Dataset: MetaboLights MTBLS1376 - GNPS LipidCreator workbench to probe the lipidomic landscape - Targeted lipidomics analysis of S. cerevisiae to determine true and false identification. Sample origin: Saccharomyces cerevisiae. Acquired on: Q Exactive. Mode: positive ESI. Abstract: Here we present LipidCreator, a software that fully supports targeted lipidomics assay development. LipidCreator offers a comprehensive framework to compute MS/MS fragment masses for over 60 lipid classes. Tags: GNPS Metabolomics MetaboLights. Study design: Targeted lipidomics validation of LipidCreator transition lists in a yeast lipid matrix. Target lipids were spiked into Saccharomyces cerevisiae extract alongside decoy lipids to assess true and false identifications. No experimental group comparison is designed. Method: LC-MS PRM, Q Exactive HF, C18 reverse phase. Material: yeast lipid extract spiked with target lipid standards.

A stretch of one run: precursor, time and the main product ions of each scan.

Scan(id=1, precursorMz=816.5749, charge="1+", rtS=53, msms=[
    (126.9763, 4.9),
    (127.1317, 4.5),
    (164.0172, 5.6),
    (312.9116, 4.6),
    (315.6974, 4.8),
    (344.8173, 4.7),
    (424.7589, 33.5),
    (522.7356, 100.0),
    (540.7441, 22.6),
    (620.6191, 6.2),
    (712.9387, 15.4),
    (713.0046, 10.4)
])

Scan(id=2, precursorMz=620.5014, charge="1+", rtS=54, msms=[
    (64.9689, 1.6),
    (100.0949, 1.7),
    (164.1979, 2.0),
    (178.9240, 1.7),
    (226.0692, 1.4),
    (285.1794, 1.8),
    (299.9265, 2.0),
    (317.8976, 1.8),
    (341.1622, 1.6),
    (406.7479, 62.5),
    (424.7583, 100.0),
    (433.5274, 1.6),
    (442.7693, 17.7),
    (452.1006, 1.9),
    (599.5175, 1.6)
])

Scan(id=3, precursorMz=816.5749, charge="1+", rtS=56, msms=[
    (62.9833, 3.8),
    (75.8967, 3.7),
    (177.0706, 3.6),
    (212.0168, 18.9),
    (212.0293, 100.0),
    (246.8711, 4.6),
    (248.2117, 4.9),
    (424.7578, 22.1),
    (460.8425, 4.0),
    (471.9398, 3.9),
    (522.7361, 79.5),
    (540.7453, 15.3),
    (557.7019, 4.5),
    (620.6187, 8.3),
    (621.6326, 4.0)
])

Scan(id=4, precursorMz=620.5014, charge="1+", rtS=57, msms=[
    (65.0965, 1.6),
    (99.8935, 1.5),
    (120.0644, 1.5),
    (122.9288, 1.4),
    (164.8043, 1.5),
    (180.0889, 1.7),
    (258.8594, 1.6),
    (406.7480, 54.7),
    (406.7785, 2.0),
    (424.7585, 100.0),
    (442.7693, 14.8),
    (504.1887, 1.9),
    (599.3380, 1.5)
])

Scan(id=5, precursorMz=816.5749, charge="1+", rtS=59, msms=[
    (65.0691, 3.9),
    (157.0343, 4.7),
    (231.8092, 4.4),
    (266.1185, 4.8),
    (413.6697, 6.1),
    (424.7579, 29.0),
    (456.3987, 5.3),
    (469.0902, 4.5),
    (503.3378, 4.6),
    (520.7578, 4.6),
    (522.7357, 100.0),
    (527.2603, 5.8),
    (540.7446, 20.7),
    (620.6191, 16.0),
    (713.0242, 22.4)
])

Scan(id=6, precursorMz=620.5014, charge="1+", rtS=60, msms=[
    (97.0907, 1.6),
    (108.9423, 1.5),
    (129.1214, 1.8),
    (135.1404, 1.6),
    (278.9107, 1.9),
    (354.8625, 1.5),
    (359.2706, 1.5),
    (394.8284, 1.5),
    (400.7271, 1.9),
    (406.7477, 60.7),
    (424.7584, 100.0),
    (432.0190, 1.7),
    (435.4414, 1.7),
    (442.7688, 11.7)
])

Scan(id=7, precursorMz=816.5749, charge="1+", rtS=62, msms=[
    (60.8904, 4.6),
    (73.9009, 4.7),
    (93.0915, 5.1),
    (104.1075, 4.7),
    (107.9384, 4.9),
    (124.9873, 5.0),
    (403.1447, 4.6),
    (424.7592, 43.4),
    (447.7946, 5.3),
    (476.2484, 5.8),
    (522.7364, 100.0),
    (540.7443, 21.3),
    (620.6161, 20.0),
    (713.0860, 20.7)
])

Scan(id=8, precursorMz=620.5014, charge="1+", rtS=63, msms=[
    (92.0012, 1.8),
    (132.9947, 1.5),
    (151.9847, 1.6),
    (269.2153, 1.9),
    (406.7479, 61.9),
    (424.7585, 100.0),
    (432.6517, 1.8),
    (442.7689, 15.2),
    (597.6697, 1.6)
])

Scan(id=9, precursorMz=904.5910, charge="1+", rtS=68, msms=[
    (77.0480, 4.9),
    (102.8829, 5.1),
    (119.0699, 5.0),
    (120.9663, 10.5),
    (218.9430, 100.0),
    (285.0500, 5.2),
    (316.9193, 10.4),
    (344.2715, 6.7),
    (384.3437, 5.4),
    (414.8981, 8.9),
    (644.6874, 5.8),
    (712.9722, 20.0),
    (735.9239, 5.4)
])

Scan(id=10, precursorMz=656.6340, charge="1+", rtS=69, msms=[
    (59.9383, 5.2),
    (77.8837, 5.4),
    (83.9862, 4.8),
    (119.1251, 5.3),
    (119.8736, 5.2),
    (201.9330, 5.4),
    (211.9823, 100.0),
    (211.9983, 28.6),
    (212.0111, 52.1),
    (212.0213, 64.9),
    (212.0312, 34.3),
    (212.0437, 7.9),
    (212.0567, 5.7),
    (214.9769, 5.4),
    (257.9338, 5.4),
    (389.2992, 6.1)
])

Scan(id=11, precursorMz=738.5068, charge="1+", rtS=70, msms=[
    (125.0087, 4.6),
    (161.1673, 5.2),
    (211.9751, 100.0),
    (211.9898, 38.7),
    (212.0003, 31.5),
    (212.0097, 29.4),
    (212.0190, 31.4),
    (212.0277, 21.8),
    (212.0367, 6.3),
    (245.7695, 4.4),
    (465.9042, 5.2),
    (472.7003, 5.0),
    (512.8367, 5.5),
    (611.8729, 5.4),
    (617.3536, 5.0),
    (672.2144, 5.6)
])

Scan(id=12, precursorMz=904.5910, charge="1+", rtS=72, msms=[
    (63.9515, 2.8),
    (65.0224, 3.1),
    (95.0654, 3.0),
    (120.9665, 6.8),
    (180.0962, 3.1),
    (218.9430, 100.0),
    (271.3386, 3.2),
    (300.9688, 2.8),
    (315.6825, 3.0),
    (316.9196, 23.7),
    (351.9314, 3.3),
    (367.8902, 3.0),
    (414.8960, 17.4),
    (654.4304, 3.6),
    (712.6953, 14.2),
    (749.8967, 3.9)
])

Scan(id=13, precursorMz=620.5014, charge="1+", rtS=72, msms=[
    (155.9179, 3.4),
    (201.9391, 3.8),
    (211.9760, 100.0),
    (211.9898, 18.3),
    (211.9994, 19.6),
    (212.0084, 19.3),
    (212.0173, 19.7),
    (212.0258, 15.6),
    (212.0345, 5.6),
    (229.9469, 4.1),
    (487.1354, 3.8),
    (561.5790, 4.3),
    (597.3157, 4.2)
])

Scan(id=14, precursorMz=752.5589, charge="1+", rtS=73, msms=[
    (54.9954, 3.7),
    (55.0617, 4.5),
    (63.0156, 4.6),
    (63.0908, 4.7),
    (205.8323, 4.5),
    (210.9169, 4.2),
    (211.9568, 6.1),
    (211.9675, 24.2),
    (211.9823, 100.0),
    (211.9943, 20.1),
    (212.0050, 22.9),
    (212.0141, 26.8),
    (212.0230, 24.7),
    (212.0316, 11.8),
    (215.1241, 4.5),
    (261.1529, 4.7),
    (263.7545, 4.0),
    (313.2348, 5.1),
    (481.6740, 4.8),
    (592.4483, 4.8)
])

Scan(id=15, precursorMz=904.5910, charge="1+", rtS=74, msms=[
    (64.9346, 3.2),
    (76.9567, 3.7),
    (77.9837, 3.9),
    (120.9663, 15.9),
    (218.9430, 100.0),
    (258.7947, 3.8),
    (299.2184, 3.6),
    (316.9200, 26.2),
    (327.8757, 4.4),
    (414.8963, 8.7),
    (583.7595, 3.7),
    (712.7713, 4.9),
    (716.4855, 4.6),
    (802.0103, 4.4)
])

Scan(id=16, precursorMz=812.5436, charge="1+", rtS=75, msms=[
    (65.0766, 5.0),
    (93.9720, 4.3),
    (108.9997, 4.2),
    (126.0622, 4.6),
    (153.9372, 4.7),
    (168.8630, 4.6),
    (193.2088, 4.2),
    (195.8459, 4.1),
    (211.9518, 5.5),
    (211.9741, 100.0),
    (211.9885, 35.8),
    (211.9987, 27.2),
    (212.0080, 29.9),
    (212.0171, 29.3),
    (212.0258, 22.0),
    (212.0350, 7.3),
    (212.0460, 6.0),
    (218.2249, 4.5),
    (331.2541, 6.7),
    (338.0277, 4.3),
    (399.1763, 4.5),
    (410.8802, 4.3),
    (447.1837, 5.6)
])

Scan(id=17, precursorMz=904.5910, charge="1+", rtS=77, msms=[
    (148.9771, 3.5),
    (208.1379, 3.7),
    (218.9430, 100.0),
    (316.9200, 21.6),
    (384.4212, 3.9),
    (386.7292, 3.8),
    (414.8950, 15.6),
    (539.7664, 4.5),
    (712.7732, 15.2)
])

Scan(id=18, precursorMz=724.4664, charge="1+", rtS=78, msms=[
    (65.9794, 5.3),
    (115.0730, 5.9),
    (127.0803, 6.1),
    (142.8236, 6.2),
    (211.9680, 62.5),
    (211.9829, 100.0),
    (211.9934, 35.7),
    (212.0038, 30.2),
    (212.0128, 35.8),
    (212.0214, 29.6),
    (212.0306, 17.8),
    (244.1376, 5.8),
    (291.8025, 5.7),
    (297.0525, 5.8),
    (356.0071, 5.3),
    (459.4726, 5.2),
    (500.8500, 5.6)
])

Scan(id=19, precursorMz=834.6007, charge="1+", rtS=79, msms=[
    (69.9628, 4.0),
    (92.0002, 3.4),
    (96.9021, 3.9),
    (148.9606, 3.6),
    (211.9623, 13.9),
    (211.9772, 100.0),
    (211.9900, 15.0),
    (212.0010, 25.2),
    (212.0101, 28.8),
    (212.0192, 24.5),
    (212.0283, 14.1),
    (245.0908, 4.1),
    (282.8888, 3.8),
    (301.3225, 3.9),
    (467.3347, 4.3),
    (542.3737, 4.0),
    (568.1912, 3.8),
    (632.3917, 5.4),
    (820.9821, 4.3)
])

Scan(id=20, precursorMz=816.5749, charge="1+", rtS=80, msms=[
    (62.0166, 4.0),
    (78.1015, 4.1),
    (139.0753, 3.7),
    (202.9086, 4.8),
    (211.9508, 5.1),
    (211.9751, 100.0),
    (211.9888, 18.8),
    (211.9995, 27.3),
    (212.0091, 32.0),
    (212.0180, 27.5),
    (212.0270, 15.2),
    (212.0364, 4.6),
    (215.9822, 4.2),
    (223.7800, 4.6),
    (392.7214, 4.5),
    (417.4635, 4.1),
    (429.4222, 4.3),
    (518.6149, 4.5),
    (572.9570, 4.1)
])

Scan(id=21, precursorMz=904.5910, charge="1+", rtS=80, msms=[
    (77.0023, 3.3),
    (80.0969, 3.8),
    (86.9470, 4.5),
    (98.0551, 3.7),
    (120.9666, 6.5),
    (218.9431, 100.0),
    (238.9442, 3.7),
    (247.8239, 3.5),
    (256.9460, 4.3),
    (270.0959, 3.4),
    (316.7149, 3.8),
    (316.9197, 19.1),
    (410.0807, 3.8),
    (414.8962, 6.8),
    (564.9422, 4.0),
    (643.4218, 5.3),
    (712.4661, 21.0),
    (806.3264, 5.1),
    (823.7985, 4.5)
])

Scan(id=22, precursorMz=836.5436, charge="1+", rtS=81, msms=[
    (75.9986, 4.3),
    (90.0324, 4.7),
    (103.0983, 4.6),
    (122.0988, 4.6),
    (199.8177, 4.2),
    (211.9707, 100.0),
    (211.9853, 31.7),
    (211.9970, 32.2),
    (212.0068, 38.8),
    (212.0161, 35.3),
    (212.0253, 19.2),
    (212.0369, 6.6),
    (256.2674, 5.0),
    (258.1027, 4.3),
    (266.8962, 4.8),
    (312.0638, 4.5),
    (317.1933, 4.9),
    (416.2204, 5.2),
    (437.6843, 5.4),
    (524.6306, 5.2)
])

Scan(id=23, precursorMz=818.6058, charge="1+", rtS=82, msms=[
    (164.1124, 5.2),
    (211.9703, 100.0),
    (211.9856, 49.3),
    (212.0161, 42.7),
    (252.1542, 5.2),
    (762.8806, 6.2)
])

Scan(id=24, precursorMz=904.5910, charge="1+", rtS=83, msms=[
    (65.0930, 4.0),
    (120.9662, 5.1),
    (134.9897, 4.2),
    (218.9430, 100.0),
    (229.2316, 4.0),
    (316.9203, 18.9),
    (325.7539, 4.3),
    (339.0788, 5.2),
    (370.7972, 4.4),
    (414.8965, 8.8),
    (712.7678, 16.4),
    (897.9672, 4.8)
])

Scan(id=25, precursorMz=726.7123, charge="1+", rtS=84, msms=[
    (70.9454, 6.2),
    (77.9715, 6.7),
    (82.9111, 7.0),
    (211.9691, 100.0),
    (211.9854, 58.2),
    (211.9982, 48.2),
    (212.0087, 70.3),
    (212.0183, 52.9),
    (212.0272, 11.6),
    (461.5473, 6.4)
])

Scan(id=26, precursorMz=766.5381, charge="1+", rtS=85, msms=[
    (211.9709, 100.0),
    (211.9858, 27.7),
    (211.9972, 30.1),
    (212.0067, 39.5),
    (212.0160, 36.0),
    (212.0255, 19.3),
    (285.8261, 5.7),
    (337.8839, 4.4),
    (609.9670, 5.3),
    (643.5309, 4.7),
    (661.9079, 5.5),
    (697.4821, 5.2)
])

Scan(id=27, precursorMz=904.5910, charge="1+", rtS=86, msms=[
    (65.0856, 5.5),
    (73.9148, 4.4),
    (120.9666, 7.4),
    (122.9732, 4.7),
    (143.8971, 4.4),
    (218.9431, 100.0),
    (246.7715, 5.1),
    (300.0981, 4.8),
    (316.9196, 18.6),
    (414.8976, 11.0),
    (450.3260, 5.1),
    (623.2516, 4.7),
    (712.8686, 19.5)
])

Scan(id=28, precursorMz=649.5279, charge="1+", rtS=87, msms=[
    (139.1799, 4.9),
    (210.9298, 4.4),
    (211.1813, 4.9),
    (211.9709, 100.0),
    (211.9865, 30.0),
    (211.9987, 40.1),
    (212.0086, 49.0),
    (212.0180, 35.5),
    (212.0276, 17.8),
    (227.1906, 6.3),
    (374.4186, 5.3),
    (518.9191, 4.8),
    (530.4229, 5.3),
    (530.9791, 4.7)
])

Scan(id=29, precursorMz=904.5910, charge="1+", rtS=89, msms=[
    (141.1390, 4.0),
    (211.9540, 5.2),
    (211.9624, 7.0),
    (211.9907, 19.3),
    (212.0101, 100.0),
    (212.0221, 20.3),
    (218.9435, 30.6),
    (243.7901, 4.4),
    (341.2425, 4.6),
    (414.8965, 5.2),
    (532.2114, 5.5)
])

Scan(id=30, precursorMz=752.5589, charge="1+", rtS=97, msms=[
    (55.9556, 4.9),
    (60.0578, 6.2),
    (89.0465, 4.7),
    (165.1618, 4.6),
    (184.0719, 4.3),
    (212.0006, 100.0),
    (212.0135, 43.6),
    (278.1598, 5.0),
    (594.3397, 5.8)
])
